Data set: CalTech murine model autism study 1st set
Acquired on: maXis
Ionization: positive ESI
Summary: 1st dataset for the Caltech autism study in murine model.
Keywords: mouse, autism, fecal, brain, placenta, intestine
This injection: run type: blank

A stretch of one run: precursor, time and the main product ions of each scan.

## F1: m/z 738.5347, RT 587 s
499.289 : 0.144
498.287 : 0.282
482.271 : 0.068
481.280 : 0.298
480.277 : 1.000
463.266 : 0.049
462.267 : 0.310
355.267 : 0.088
338.256 : 0.043
337.252 : 0.146
319.242 : 0.047
306.280 : 0.046
304.258 : 0.067
184.072 : 0.093
173.131 : 0.042
159.115 : 0.053
126.021 : 0.390

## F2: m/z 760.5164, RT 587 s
760.518 : 0.854
661.893 : 0.158
520.266 : 0.328
504.261 : 0.150
503.260 : 0.300
502.266 : 0.563
502.157 : 0.121
495.884 : 0.113
482.270 : 0.121
481.271 : 0.174
385.848 : 0.113
376.259 : 0.125
355.264 : 0.134
355.081 : 0.121
307.274 : 0.109
280.253 : 0.121
184.073 : 1.000
166.011 : 0.109
159.112 : 0.121
148.004 : 0.919
147.116 : 0.121
120.079 : 0.117

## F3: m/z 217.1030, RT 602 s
217.103 : 1.000
170.155 : 0.088
158.889 : 0.138
135.921 : 0.050
133.926 : 0.209
119.087 : 0.096
80.946 : 0.084

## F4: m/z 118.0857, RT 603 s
118.086 : 1.000
76.932 : 0.091

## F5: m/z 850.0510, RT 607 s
850.056 : 0.502
847.669 : 0.223
846.585 : 0.177
831.553 : 0.140
808.980 : 0.140
808.002 : 1.000
655.978 : 0.163
586.515 : 0.140
548.240 : 0.144
521.976 : 0.149
496.182 : 0.144
390.270 : 0.172
386.257 : 0.135
385.268 : 0.251
321.238 : 0.158
317.945 : 0.126
288.023 : 0.144
283.031 : 0.177
250.907 : 0.140
240.952 : 0.149
233.153 : 0.158
184.069 : 0.219

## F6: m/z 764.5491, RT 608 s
762.579 : 0.167
762.522 : 0.323
761.596 : 0.213
761.519 : 0.331
760.582 : 0.129
760.529 : 0.152
680.361 : 0.141
520.566 : 0.137
520.271 : 0.228
500.486 : 0.129
498.287 : 0.285
481.283 : 0.570
480.269 : 0.547
464.280 : 0.137
462.264 : 0.498
355.266 : 0.198
337.247 : 0.186
307.275 : 0.133
213.167 : 0.145
184.073 : 1.000
175.149 : 0.129
126.022 : 0.528

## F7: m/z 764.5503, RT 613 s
761.559 : 0.156
761.501 : 0.199
581.499 : 0.151
499.295 : 0.177
498.284 : 0.537
482.281 : 0.212
481.274 : 0.368
480.278 : 0.814
462.268 : 0.364
337.255 : 0.260
319.244 : 0.433
315.253 : 0.147
314.147 : 0.182
295.160 : 0.151
280.261 : 0.234
184.073 : 1.000
177.136 : 0.160
161.133 : 0.203
148.005 : 0.242
126.022 : 0.316
124.077 : 0.143
115.077 : 0.143

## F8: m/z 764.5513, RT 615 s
761.531 : 0.182
630.046 : 0.090
499.289 : 0.131
498.283 : 0.555
482.281 : 0.137
481.272 : 0.251
480.277 : 1.000
464.294 : 0.116
462.262 : 0.370
458.218 : 0.090
339.288 : 0.099
337.250 : 0.439
284.238 : 0.096
251.185 : 0.107
225.156 : 0.116
184.075 : 0.266
178.129 : 0.087
173.097 : 0.099
163.115 : 0.090
148.003 : 0.361
135.083 : 0.093
126.022 : 0.370

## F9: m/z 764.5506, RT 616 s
761.525 : 0.149
760.560 : 0.164
591.513 : 0.111
499.291 : 0.158
498.284 : 0.285
482.283 : 0.124
481.282 : 0.251
480.278 : 1.000
463.271 : 0.111
462.265 : 0.347
438.340 : 0.173
355.261 : 0.186
337.251 : 0.403
319.264 : 0.115
319.241 : 0.111
184.075 : 0.517
173.132 : 0.105
165.170 : 0.102
159.119 : 0.198
148.002 : 0.173
145.105 : 0.146
126.021 : 0.409

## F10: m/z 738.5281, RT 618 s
735.596 : 0.110
735.513 : 0.085
735.451 : 0.089
499.285 : 0.127
498.288 : 0.183
481.281 : 0.183
480.279 : 0.763
463.265 : 0.079
462.266 : 0.121
355.265 : 0.162
337.255 : 0.177
319.246 : 0.210
307.277 : 0.091
306.280 : 0.231
305.257 : 0.100
304.261 : 0.339
252.185 : 0.096
217.087 : 0.079
185.082 : 0.108
184.072 : 1.000
161.125 : 0.081
126.023 : 0.245

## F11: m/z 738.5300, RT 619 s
736.488 : 0.077
735.472 : 0.089
721.596 : 0.060
498.276 : 0.183
481.270 : 0.060
480.273 : 0.224
462.272 : 0.135
444.293 : 0.057
421.260 : 0.064
382.933 : 0.057
382.304 : 0.064
337.255 : 0.109
306.275 : 0.415
304.262 : 0.198
304.228 : 0.064
204.151 : 0.060
204.080 : 0.080
187.145 : 0.071
184.073 : 1.000
175.147 : 0.101
173.130 : 0.107
126.021 : 0.169

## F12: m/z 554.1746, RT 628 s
540.506 : 0.178
373.094 : 0.378
372.099 : 0.511
371.100 : 1.000
359.034 : 0.204
355.068 : 0.969
300.057 : 0.271
299.060 : 0.671
297.081 : 0.156
285.999 : 0.160
285.008 : 0.200
281.051 : 0.387
278.972 : 0.173
227.031 : 0.244
226.043 : 0.293
225.042 : 0.671
224.067 : 0.284
223.063 : 0.765
214.138 : 0.187
207.029 : 0.280
135.114 : 0.164
115.965 : 0.142

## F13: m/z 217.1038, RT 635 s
217.106 : 1.000
170.142 : 0.122
151.941 : 0.122
135.909 : 0.131
133.928 : 0.095

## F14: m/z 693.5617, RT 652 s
693.563 : 1.000
676.097 : 0.042
663.405 : 0.040
662.932 : 0.062
587.836 : 0.051
558.629 : 0.053
552.508 : 0.103
551.508 : 0.296
549.307 : 0.046
487.161 : 0.040
458.292 : 0.045
389.848 : 0.045
313.271 : 0.054
300.055 : 0.048
220.943 : 0.046
199.172 : 0.048
199.147 : 0.048
184.068 : 0.087
182.893 : 0.051
142.125 : 0.042
136.024 : 0.062
133.085 : 0.054

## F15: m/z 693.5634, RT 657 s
693.567 : 1.000
691.465 : 0.153
675.619 : 0.102
654.762 : 0.058
567.883 : 0.073
553.463 : 0.056
552.517 : 0.132
551.505 : 0.382
371.693 : 0.067
367.326 : 0.095
355.272 : 0.110
353.283 : 0.063
329.265 : 0.060
314.265 : 0.060
311.946 : 0.056
296.131 : 0.071
282.278 : 0.099
266.279 : 0.054
184.074 : 0.153
177.086 : 0.076
137.057 : 0.065
81.067 : 0.056

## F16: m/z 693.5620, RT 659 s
693.563 : 1.000
691.554 : 0.048
691.448 : 0.056
690.455 : 0.165
688.699 : 0.058
551.500 : 0.236
550.556 : 0.064
409.820 : 0.045
371.271 : 0.064
363.287 : 0.048
363.147 : 0.066
329.266 : 0.052
313.266 : 0.048
291.115 : 0.052
285.190 : 0.045
282.288 : 0.091
274.080 : 0.048
213.169 : 0.048
184.073 : 0.050
146.093 : 0.050
144.105 : 0.062
125.130 : 0.048

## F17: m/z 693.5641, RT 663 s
693.564 : 1.000
691.469 : 0.110
690.551 : 0.087
633.434 : 0.063
618.805 : 0.059
559.616 : 0.059
552.506 : 0.103
552.404 : 0.063
551.511 : 0.503
551.282 : 0.070
533.333 : 0.059
509.483 : 0.068
315.279 : 0.063
279.003 : 0.075
277.186 : 0.063
270.237 : 0.077
257.195 : 0.061
179.116 : 0.070
167.018 : 0.059
161.131 : 0.143
134.031 : 0.082
133.089 : 0.082

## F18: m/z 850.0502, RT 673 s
847.589 : 0.230
846.479 : 0.193
809.007 : 0.395
808.007 : 1.000
807.936 : 0.156
684.657 : 0.469
683.639 : 0.309
682.624 : 0.148
675.990 : 0.189
666.634 : 0.399
665.628 : 0.251
586.504 : 0.161
386.218 : 0.140
319.940 : 0.156
263.222 : 0.140
245.934 : 0.148
235.176 : 0.144
203.101 : 0.140
184.069 : 0.148
146.964 : 0.165
138.053 : 0.193
125.001 : 0.165

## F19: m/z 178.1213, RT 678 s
178.124 : 1.000
175.995 : 0.068
153.941 : 0.058
151.077 : 0.103
147.077 : 0.065
119.050 : 0.242
91.056 : 0.110

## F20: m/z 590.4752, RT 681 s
590.476 : 1.000
588.559 : 0.064
588.504 : 0.064
587.495 : 0.095
572.467 : 0.128
550.407 : 0.074
527.479 : 0.066
392.236 : 0.072
378.208 : 0.066
366.265 : 0.397
353.259 : 0.074
352.254 : 0.424
350.227 : 0.066
349.261 : 0.128
348.249 : 0.175
334.240 : 0.321
286.802 : 0.072
266.288 : 0.074
252.268 : 0.105
242.243 : 0.093
151.146 : 0.099
124.003 : 0.171

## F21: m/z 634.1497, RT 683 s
634.154 : 1.000
632.503 : 0.749
631.419 : 0.168
614.489 : 0.260
614.386 : 0.146
468.757 : 0.143
448.107 : 0.140
378.314 : 0.124
374.099 : 0.356
373.094 : 0.184
361.021 : 0.133
357.069 : 0.257
355.064 : 0.171
349.181 : 0.165
348.260 : 0.270
306.153 : 0.159
301.056 : 0.127
300.060 : 0.257
288.012 : 0.210
269.990 : 0.124
226.047 : 0.200
223.059 : 0.124

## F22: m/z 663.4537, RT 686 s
663.458 : 0.604
624.051 : 0.135
610.390 : 0.110
608.396 : 0.135
607.395 : 0.313
552.335 : 0.172
551.328 : 0.638
523.471 : 0.175
497.281 : 0.144
496.268 : 0.255
495.263 : 1.000
440.198 : 0.160
439.206 : 0.374
383.136 : 0.328
368.187 : 0.114
363.174 : 0.166
328.261 : 0.098
327.079 : 0.288
300.262 : 0.098
251.046 : 0.218
202.127 : 0.101
177.111 : 0.092

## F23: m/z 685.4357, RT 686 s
685.436 : 1.000
647.624 : 0.056
600.381 : 0.049
547.500 : 0.073
540.850 : 0.051
475.297 : 0.046
447.985 : 0.043
393.298 : 0.040
373.252 : 0.076
364.341 : 0.043
329.206 : 0.068
325.263 : 0.071
313.273 : 0.073
306.276 : 0.116
258.161 : 0.042
254.246 : 0.060
252.267 : 0.043
184.075 : 0.056
108.082 : 0.057
99.078 : 0.052
97.101 : 0.049
87.046 : 0.046

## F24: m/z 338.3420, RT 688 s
338.343 : 1.000
321.311 : 0.298
298.097 : 0.070
294.315 : 0.102
259.171 : 0.130
239.050 : 0.116
215.106 : 0.056
195.175 : 0.074
192.997 : 0.081
178.168 : 0.109
166.163 : 0.063
163.151 : 0.116
156.131 : 0.105
149.129 : 0.077
142.124 : 0.175
128.106 : 0.088
123.115 : 0.084
112.085 : 0.077
109.100 : 0.084
100.075 : 0.067
98.104 : 0.091
97.099 : 0.098

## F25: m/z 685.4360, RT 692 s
685.436 : 1.000
683.566 : 0.028
682.621 : 0.035
665.459 : 0.050
649.922 : 0.035
570.532 : 0.027
497.262 : 0.031
496.332 : 0.032
432.397 : 0.031
396.118 : 0.025
340.284 : 0.027
339.291 : 0.028
337.169 : 0.030
313.276 : 0.042
301.189 : 0.029
299.265 : 0.026
297.238 : 0.031
273.255 : 0.025
184.073 : 0.042
181.080 : 0.032
135.116 : 0.052
83.085 : 0.031

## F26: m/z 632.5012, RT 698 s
632.498 : 1.000
629.503 : 0.080
618.475 : 0.082
617.476 : 0.086
616.463 : 0.198
614.468 : 0.080
588.447 : 0.070
565.590 : 0.078
366.269 : 0.110
366.204 : 0.086
351.171 : 0.097
350.179 : 0.112
349.176 : 0.078
338.185 : 0.089
322.147 : 0.118
318.070 : 0.068
305.138 : 0.074
302.061 : 0.070
245.221 : 0.076
202.124 : 0.131
151.078 : 0.097
81.069 : 0.076

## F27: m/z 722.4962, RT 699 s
720.581 : 0.076
719.564 : 0.111
686.436 : 0.296
685.438 : 1.000
665.475 : 0.053
664.459 : 0.124
663.455 : 0.321
608.397 : 0.068
607.394 : 0.151
579.529 : 0.041
578.522 : 0.239
551.324 : 0.185
496.271 : 0.044
495.259 : 0.137
440.212 : 0.058
439.201 : 0.096
383.133 : 0.054
313.278 : 0.091
282.278 : 0.088
184.071 : 0.146
117.093 : 0.042

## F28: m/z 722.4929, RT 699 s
720.545 : 0.054
719.570 : 0.063
686.440 : 0.174
685.438 : 1.000
665.454 : 0.062
664.466 : 0.135
663.456 : 0.440
608.399 : 0.131
607.383 : 0.175
579.513 : 0.084
578.526 : 0.254
577.514 : 0.128
551.329 : 0.185
496.269 : 0.166
495.266 : 0.458
439.204 : 0.216
384.149 : 0.059
383.140 : 0.112
363.294 : 0.061
327.081 : 0.058
265.256 : 0.055
184.071 : 0.197

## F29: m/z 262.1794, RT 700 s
262.182 : 1.000
220.878 : 0.101
189.086 : 0.156
161.094 : 0.262
115.077 : 0.207

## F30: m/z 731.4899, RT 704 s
731.490 : 0.214
688.436 : 0.062
687.440 : 0.306
686.443 : 0.174
685.432 : 0.045
551.332 : 0.051
313.274 : 0.072
306.279 : 0.055
185.077 : 0.090
184.073 : 1.000

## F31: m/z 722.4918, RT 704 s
719.579 : 0.070
687.441 : 0.042
686.435 : 0.161
685.435 : 1.000
685.366 : 0.069
664.454 : 0.165
663.456 : 0.337
608.398 : 0.127
607.396 : 0.217
578.516 : 0.079
577.520 : 0.065
551.328 : 0.251
496.272 : 0.089
495.265 : 0.308
439.204 : 0.216
383.145 : 0.094
184.072 : 0.055
95.086 : 0.040

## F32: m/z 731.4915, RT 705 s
731.483 : 0.173
728.470 : 0.042
688.438 : 0.062
687.440 : 0.342
687.390 : 0.078
686.444 : 0.280
587.533 : 0.042
337.265 : 0.040
313.273 : 0.069
282.273 : 0.042
185.075 : 0.069
184.072 : 1.000
124.999 : 0.077

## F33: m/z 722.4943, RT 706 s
720.589 : 0.048
719.535 : 0.064
686.441 : 0.298
685.437 : 1.000
664.457 : 0.171
663.454 : 0.326
608.395 : 0.115
607.394 : 0.181
578.524 : 0.125
552.334 : 0.073
551.328 : 0.135
497.271 : 0.047
496.272 : 0.078
495.261 : 0.279
440.208 : 0.049
439.203 : 0.156
383.139 : 0.052
327.079 : 0.049
251.046 : 0.061
184.073 : 0.113

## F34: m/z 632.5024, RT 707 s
632.505 : 1.000
630.501 : 0.062
619.490 : 0.047
617.475 : 0.217
616.471 : 0.154
615.471 : 0.066
614.477 : 0.086
366.206 : 0.100
364.258 : 0.050
357.090 : 0.047
350.174 : 0.061
349.266 : 0.066
348.252 : 0.064
338.172 : 0.053
324.157 : 0.071
310.144 : 0.073
306.152 : 0.072
305.136 : 0.053
256.821 : 0.050
202.121 : 0.046
188.104 : 0.127
151.076 : 0.047

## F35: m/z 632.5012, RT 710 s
632.500 : 1.000
630.468 : 0.053
619.490 : 0.047
617.479 : 0.156
616.470 : 0.303
613.529 : 0.058
366.206 : 0.145
351.187 : 0.059
350.248 : 0.047
348.256 : 0.174
338.180 : 0.142
337.169 : 0.065
334.150 : 0.048
324.160 : 0.077
323.846 : 0.046
323.153 : 0.093
306.146 : 0.061
276.902 : 0.046
261.135 : 0.062
217.144 : 0.051
202.123 : 0.112
151.075 : 0.087

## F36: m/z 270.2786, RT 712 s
270.275 : 1.000
255.233 : 0.088
255.166 : 0.100
254.248 : 0.115
226.261 : 0.100
125.132 : 0.119
80.947 : 0.081

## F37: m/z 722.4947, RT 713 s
719.590 : 0.044
686.440 : 0.227
685.434 : 1.000
664.457 : 0.304
663.455 : 0.522
608.395 : 0.106
607.391 : 0.319
578.521 : 0.064
552.331 : 0.098
551.328 : 0.312
496.273 : 0.122
495.266 : 0.379
440.201 : 0.043
439.202 : 0.240
383.141 : 0.137
327.077 : 0.078

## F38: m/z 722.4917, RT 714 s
719.585 : 0.078
686.440 : 0.248
685.436 : 1.000
665.461 : 0.067
664.458 : 0.277
663.452 : 0.737
608.397 : 0.147
607.390 : 0.335
578.522 : 0.061
552.333 : 0.154
551.327 : 0.322
496.269 : 0.115
495.265 : 0.398
440.206 : 0.060
439.202 : 0.260
384.144 : 0.070
383.141 : 0.167
327.078 : 0.106
184.070 : 0.080

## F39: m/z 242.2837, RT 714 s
242.286 : 1.000
225.003 : 0.126
223.150 : 0.130

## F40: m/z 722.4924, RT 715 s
686.440 : 0.251
685.435 : 1.000
665.456 : 0.049
664.464 : 0.253
663.453 : 0.625
608.391 : 0.117
607.391 : 0.285
552.328 : 0.116
551.328 : 0.299
496.268 : 0.116
495.264 : 0.420
440.206 : 0.047
439.202 : 0.267
383.140 : 0.133
327.077 : 0.130
184.074 : 0.089

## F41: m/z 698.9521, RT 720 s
698.954 : 1.000
697.408 : 0.034
696.983 : 0.231
696.596 : 0.034
696.475 : 0.395
696.371 : 0.038
695.972 : 0.307
680.407 : 0.032
675.449 : 0.054
646.425 : 0.047
620.917 : 0.035
440.232 : 0.043
338.740 : 0.032
286.209 : 0.033
285.006 : 0.036
261.168 : 0.041
231.892 : 0.034
229.141 : 0.120
203.126 : 0.031
200.123 : 0.036
87.044 : 0.225
75.047 : 0.032

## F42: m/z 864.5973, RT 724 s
864.595 : 1.000
862.982 : 0.128
862.481 : 0.114
847.604 : 0.117
621.178 : 0.095
593.279 : 0.262
536.325 : 0.159
534.323 : 0.518
533.254 : 0.226
390.278 : 0.237
356.319 : 0.103
340.302 : 0.100
293.310 : 0.150
292.298 : 0.404
286.074 : 0.195
206.141 : 0.097
203.099 : 0.306
202.134 : 0.379
201.074 : 0.195
195.144 : 0.109
142.029 : 0.092
127.038 : 0.136

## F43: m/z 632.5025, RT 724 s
632.502 : 1.000
618.486 : 0.028
617.554 : 0.023
617.480 : 0.076
616.471 : 0.239
588.430 : 0.024
366.203 : 0.084
351.185 : 0.046
350.180 : 0.068
349.183 : 0.033
338.177 : 0.062
336.161 : 0.021
323.146 : 0.029
322.141 : 0.034
310.145 : 0.060
306.147 : 0.036
300.082 : 0.033
267.230 : 0.023
217.141 : 0.040
202.126 : 0.101
174.087 : 0.023
151.074 : 0.030

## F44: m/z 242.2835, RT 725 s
242.286 : 1.000
203.083 : 0.139
191.889 : 0.081
149.994 : 0.161
98.102 : 0.126
97.099 : 0.076
85.094 : 0.220

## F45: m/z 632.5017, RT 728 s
632.502 : 1.000
618.484 : 0.026
617.474 : 0.135
616.473 : 0.241
615.476 : 0.022
614.476 : 0.027
366.206 : 0.057
353.194 : 0.023
351.177 : 0.032
350.174 : 0.045
349.173 : 0.054
348.253 : 0.058
338.174 : 0.095
337.163 : 0.040
322.145 : 0.045
320.277 : 0.022
310.149 : 0.027
306.152 : 0.024
293.135 : 0.026
216.139 : 0.039
202.122 : 0.106
151.073 : 0.049

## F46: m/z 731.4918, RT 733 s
731.489 : 0.157
729.954 : 0.074
729.485 : 0.088
728.977 : 0.272
728.476 : 0.755
728.112 : 0.048
727.980 : 1.000
727.863 : 0.050
727.464 : 0.326
704.513 : 0.047
689.446 : 0.042
687.444 : 0.123
686.440 : 0.098
676.456 : 0.041
313.275 : 0.081
184.072 : 0.624
124.998 : 0.043
117.090 : 0.046
111.114 : 0.048

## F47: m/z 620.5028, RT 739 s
620.503 : 1.000
618.565 : 0.044
618.423 : 0.038
617.464 : 0.031
606.478 : 0.086
605.475 : 0.400
604.474 : 0.568
600.573 : 0.037
577.450 : 0.045
577.421 : 0.030
576.440 : 0.157
560.429 : 0.034
336.162 : 0.028
280.134 : 0.026
278.116 : 0.028
233.100 : 0.026
217.153 : 0.030
216.139 : 0.043
202.124 : 0.052
172.074 : 0.035
171.082 : 0.025
123.115 : 0.030

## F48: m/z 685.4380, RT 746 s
685.439 : 1.000
683.622 : 0.109
683.301 : 0.056
682.626 : 0.113
682.558 : 0.121
664.611 : 0.094
645.622 : 0.081
521.486 : 0.057
496.270 : 0.083
444.269 : 0.089
373.255 : 0.054
359.234 : 0.056
357.910 : 0.057
324.806 : 0.056
253.825 : 0.054
220.143 : 0.056
215.146 : 0.059
207.143 : 0.065
200.116 : 0.053
164.011 : 0.053
115.062 : 0.065
87.043 : 0.059

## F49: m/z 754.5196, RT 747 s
754.516 : 0.577
752.557 : 0.271
752.033 : 0.151
751.642 : 0.064
751.537 : 0.247
733.993 : 0.070
733.498 : 0.107
664.442 : 0.048
611.545 : 0.096
487.312 : 0.045
362.274 : 0.078
361.276 : 0.141
359.201 : 0.043
269.229 : 0.043
233.173 : 0.078
203.179 : 0.061
203.129 : 0.063
184.072 : 1.000
121.860 : 0.068
117.093 : 0.059
87.043 : 0.368
81.031 : 0.057

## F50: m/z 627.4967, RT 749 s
627.501 : 0.996
625.394 : 0.143
624.520 : 0.073
617.477 : 0.225
616.475 : 1.000
588.441 : 0.106
366.205 : 0.309
351.189 : 0.080
350.174 : 0.097
349.168 : 0.108
348.199 : 0.051
345.235 : 0.086
338.199 : 0.058
322.144 : 0.128
306.147 : 0.063
305.262 : 0.051
305.150 : 0.067
293.141 : 0.054
232.133 : 0.252
202.122 : 0.280
164.074 : 0.066
81.032 : 0.054

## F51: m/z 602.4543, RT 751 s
602.459 : 1.000
600.428 : 0.068
599.448 : 0.040
599.320 : 0.037
572.428 : 0.057
517.341 : 0.049
516.354 : 0.056
474.297 : 0.034
446.267 : 0.049
391.224 : 0.044
376.191 : 0.063
348.158 : 0.134
334.237 : 0.041
324.261 : 0.055
323.255 : 0.080
322.145 : 0.069
321.133 : 0.094
277.209 : 0.059
204.101 : 0.084
175.107 : 0.047
135.081 : 0.047
119.081 : 0.043

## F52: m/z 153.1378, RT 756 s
153.138 : 1.000
125.101 : 0.024

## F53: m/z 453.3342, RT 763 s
453.336 : 1.000
451.313 : 0.077
451.183 : 0.065
433.405 : 0.086
419.271 : 0.074
391.186 : 0.071
377.064 : 0.077
347.298 : 0.115
307.260 : 0.092
307.151 : 0.065
288.840 : 0.071
282.120 : 0.083
282.105 : 0.062
281.131 : 0.080
210.114 : 0.095
207.085 : 0.071
206.045 : 0.062
205.045 : 0.148
195.091 : 0.077
188.054 : 0.109
187.034 : 0.530
80.946 : 0.080

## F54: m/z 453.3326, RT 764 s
451.483 : 0.094
451.251 : 0.076
451.196 : 0.059
450.410 : 0.064
445.803 : 0.074
415.409 : 0.094
411.280 : 0.062
410.767 : 0.059
363.173 : 0.047
329.174 : 0.064
281.117 : 0.059
254.822 : 0.047
239.149 : 0.059
229.050 : 0.052
221.221 : 0.062
205.045 : 0.158
193.187 : 0.049
188.039 : 0.108
187.035 : 1.000
178.093 : 0.069
142.989 : 0.069
101.064 : 0.086

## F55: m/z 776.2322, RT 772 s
774.580 : 0.457
773.590 : 0.761
773.521 : 0.239
538.520 : 0.447
520.510 : 0.239
445.127 : 0.404
373.092 : 0.286
372.100 : 0.196
371.100 : 0.895
359.038 : 0.326
356.069 : 0.230
355.071 : 0.904
300.065 : 0.276
299.061 : 0.500
297.081 : 0.214
286.009 : 0.199
281.051 : 0.239
225.042 : 0.292
223.067 : 0.214
184.072 : 1.000
165.088 : 0.248
87.044 : 0.220

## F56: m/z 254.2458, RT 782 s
254.249 : 1.000
235.202 : 0.080
179.086 : 0.104
172.088 : 0.170
161.096 : 0.076
137.096 : 0.085
125.133 : 0.104
97.100 : 0.165
91.056 : 0.141
86.058 : 0.127
83.083 : 0.099
80.947 : 0.080

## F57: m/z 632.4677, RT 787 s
632.467 : 1.000
630.483 : 0.034
629.515 : 0.026
606.478 : 0.021
605.479 : 0.072
604.473 : 0.164
604.419 : 0.021
589.439 : 0.032
430.379 : 0.027
429.372 : 0.062
414.387 : 0.043
203.093 : 0.021
190.083 : 0.023
189.127 : 0.068
188.070 : 0.032
177.089 : 0.032
176.069 : 0.060
175.110 : 0.024
165.091 : 0.141
161.089 : 0.024
160.078 : 0.034
149.094 : 0.208

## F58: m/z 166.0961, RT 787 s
148.116 : 0.136
148.084 : 0.156
125.092 : 0.169
124.087 : 1.000
107.965 : 0.214
83.062 : 0.234
80.947 : 0.305

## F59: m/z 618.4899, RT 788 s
618.490 : 1.000
616.539 : 0.059
616.501 : 0.043
616.473 : 0.039
615.489 : 0.147
615.344 : 0.038
605.486 : 0.036
604.469 : 0.077
603.459 : 0.050
602.460 : 0.144
576.446 : 0.041
574.428 : 0.056
551.980 : 0.030
416.359 : 0.065
406.231 : 0.032
324.158 : 0.090
311.150 : 0.030
302.220 : 0.038
280.186 : 0.033
268.297 : 0.036
217.145 : 0.034
202.121 : 0.104

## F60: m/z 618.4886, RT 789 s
618.487 : 1.000
616.533 : 0.039
616.472 : 0.054
615.572 : 0.046
615.509 : 0.054
615.306 : 0.042
605.474 : 0.045
604.470 : 0.155
603.465 : 0.080
602.454 : 0.141
600.468 : 0.036
575.447 : 0.039
574.416 : 0.045
571.508 : 0.038
416.370 : 0.045
352.193 : 0.065
336.159 : 0.109
309.135 : 0.036
308.131 : 0.040
294.106 : 0.034
202.122 : 0.072
168.073 : 0.035

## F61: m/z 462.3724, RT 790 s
462.375 : 1.000
458.922 : 0.026
430.352 : 0.063
267.158 : 0.147
266.210 : 0.033
266.153 : 0.297
266.031 : 0.027
265.133 : 0.026
264.138 : 0.166
252.134 : 0.177
251.130 : 0.433
235.094 : 0.038
224.135 : 0.055
223.181 : 0.028
223.135 : 0.223
221.133 : 0.044
213.990 : 0.026
197.084 : 0.033
193.091 : 0.034
181.088 : 0.027
125.059 : 0.027
123.077 : 0.027

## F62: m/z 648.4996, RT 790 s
648.499 : 0.758
646.521 : 0.341
632.501 : 0.123
631.492 : 0.418
630.488 : 1.000
616.476 : 0.064
615.443 : 0.061
604.452 : 0.069
602.455 : 0.059
546.855 : 0.068
537.274 : 0.069
488.313 : 0.059
404.233 : 0.064
364.183 : 0.167
351.180 : 0.104
350.170 : 0.107
308.127 : 0.120
280.091 : 0.059
249.125 : 0.123
248.127 : 0.377
202.121 : 0.177
174.089 : 0.070

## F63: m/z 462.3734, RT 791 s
462.371 : 1.000
432.327 : 0.047
317.205 : 0.034
311.302 : 0.032
292.160 : 0.047
267.155 : 0.058
266.154 : 0.442
265.143 : 0.030
264.139 : 0.199
252.135 : 0.191
251.131 : 0.655
238.119 : 0.028
224.141 : 0.041
223.135 : 0.082
208.111 : 0.031
